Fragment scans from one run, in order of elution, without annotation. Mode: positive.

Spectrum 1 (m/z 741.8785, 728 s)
peaks <- data.frame(m_z = c(117.0968, 380.2502, 389.2542, 409.2701, 438.2910, 438.7920, 447.2960, 467.3113, 467.8118, 496.3337, 496.8359, 505.3362, 525.3524, 554.3740, 563.3797, 621.4214, 679.4617, 737.5037),
  RelativeIntensity = c(6069, 5825, 6533, 8667, 8901, 5024, 8496, 10000, 5068, 9731, 4636, 7334, 8057, 6348, 5737, 5952, 6812, 8442))

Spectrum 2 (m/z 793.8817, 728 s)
peaks <- data.frame(m_z = c(99.0866, 117.0959, 157.1271, 175.1380, 409.2696, 424.2744, 453.2943, 467.3106, 482.3153, 496.3330, 511.3368, 540.3589, 540.8609, 569.3801, 744.8489, 745.1826, 745.5178, 793.8810),
  RelativeIntensity = c(421, 789, 375, 395, 376, 476, 584, 479, 449, 477, 606, 396, 420, 435, 903, 1032, 597, 10000))

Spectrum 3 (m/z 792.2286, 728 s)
peaks <- data.frame(m_z = c(115.0818, 117.0970, 175.1379, 233.1767, 389.2531, 409.2704, 424.2737, 438.2923, 447.2957, 453.2945, 467.3128, 482.3163, 511.3380, 525.3525, 569.3811, 737.5029, 744.8436, 745.1856),
  RelativeIntensity = c(4324, 6729, 8047, 3938, 3938, 4036, 4839, 5479, 5371, 6108, 7705, 6016, 6655, 4856, 3865, 4434, 6362, 10000))

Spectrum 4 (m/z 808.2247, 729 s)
peaks <- data.frame(m_z = c(99.0860, 117.0966, 157.1275, 175.1376, 388.2458, 409.2725, 438.2929, 446.2827, 467.3096, 475.3102, 504.3276, 505.3399, 533.3481, 554.3789, 562.3760, 737.5019, 795.5448, 808.2219),
  RelativeIntensity = c(571, 965, 533, 713, 444, 469, 493, 504, 513, 495, 667, 463, 544, 425, 472, 472, 573, 10000))

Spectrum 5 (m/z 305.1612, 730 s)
peaks <- data.frame(m_z = c(91.0599, 212.2447, 213.2452, 303.1461, 305.1619),
  RelativeIntensity = c(659, 647, 503, 778, 10000))

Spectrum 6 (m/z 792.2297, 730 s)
peaks <- data.frame(m_z = c(117.0963, 175.1373, 233.1770, 389.2543, 395.2543, 438.2924, 453.2992, 467.3133, 482.3181, 496.3327, 505.3382, 511.3408, 540.3600, 621.4222, 709.4741, 744.8458, 745.1794, 745.5163),
  RelativeIntensity = c(10000, 6626, 4431, 4045, 4038, 5366, 4480, 5791, 4766, 5005, 4856, 5889, 4956, 4045, 4233, 4038, 5840, 7231))

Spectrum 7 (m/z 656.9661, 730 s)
peaks <- data.frame(m_z = c(117.0960, 175.1393, 233.1766, 363.2049, 431.2807, 438.2907, 447.2961, 467.3171, 482.3163, 489.3268, 490.3193, 496.3327, 505.3357, 512.3292, 525.3530, 541.3470, 554.3773, 621.4186),
  RelativeIntensity = c(10000, 7769, 5127, 5010, 5425, 5815, 5103, 6484, 5679, 8691, 5239, 7104, 5264, 5400, 6987, 5586, 6919, 5630))

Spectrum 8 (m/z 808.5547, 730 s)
peaks <- data.frame(m_z = c(99.0859, 117.0972, 175.1387, 186.1302, 389.2537, 395.2596, 409.2693, 438.2921, 446.2884, 447.2935, 467.3150, 475.3160, 504.3266, 505.3345, 533.3517, 737.4986, 795.5472, 808.5565),
  RelativeIntensity = c(476, 717, 497, 411, 483, 424, 397, 444, 522, 529, 459, 507, 458, 392, 439, 415, 377, 10000))

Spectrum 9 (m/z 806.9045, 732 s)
peaks <- data.frame(m_z = c(117.0965, 157.1261, 175.1379, 233.1783, 380.2470, 409.2705, 438.2916, 447.2975, 467.3085, 475.3094, 504.3278, 505.3352, 533.3486, 533.8611, 562.3686, 563.3784, 695.4516, 795.5444),
  RelativeIntensity = c(10000, 7373, 6665, 5078, 5024, 6069, 5752, 6050, 6489, 6880, 7158, 6157, 5361, 5430, 6118, 5254, 5239, 5220))

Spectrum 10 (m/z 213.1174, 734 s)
peaks <- data.frame(m_z = c(146.0895, 173.1005, 198.0879, 213.1173),
  RelativeIntensity = c(622, 1626, 452, 10000))

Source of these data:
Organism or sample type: Mus musculus
Mass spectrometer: impact
Preparation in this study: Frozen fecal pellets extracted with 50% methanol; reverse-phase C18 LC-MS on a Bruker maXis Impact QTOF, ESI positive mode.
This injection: extract: 50% methanol; material: feces; infection phase: post; method: LC-MS C18 positive ESI, maXis Impact; health: healthy; treatment: uninfected control; time: day 35 post-infection; latitude and longitude as deposited: 32.84 N, 117.26 W
Keywords: Chagas, fecal, Trypanosoma cruzi
MassIVE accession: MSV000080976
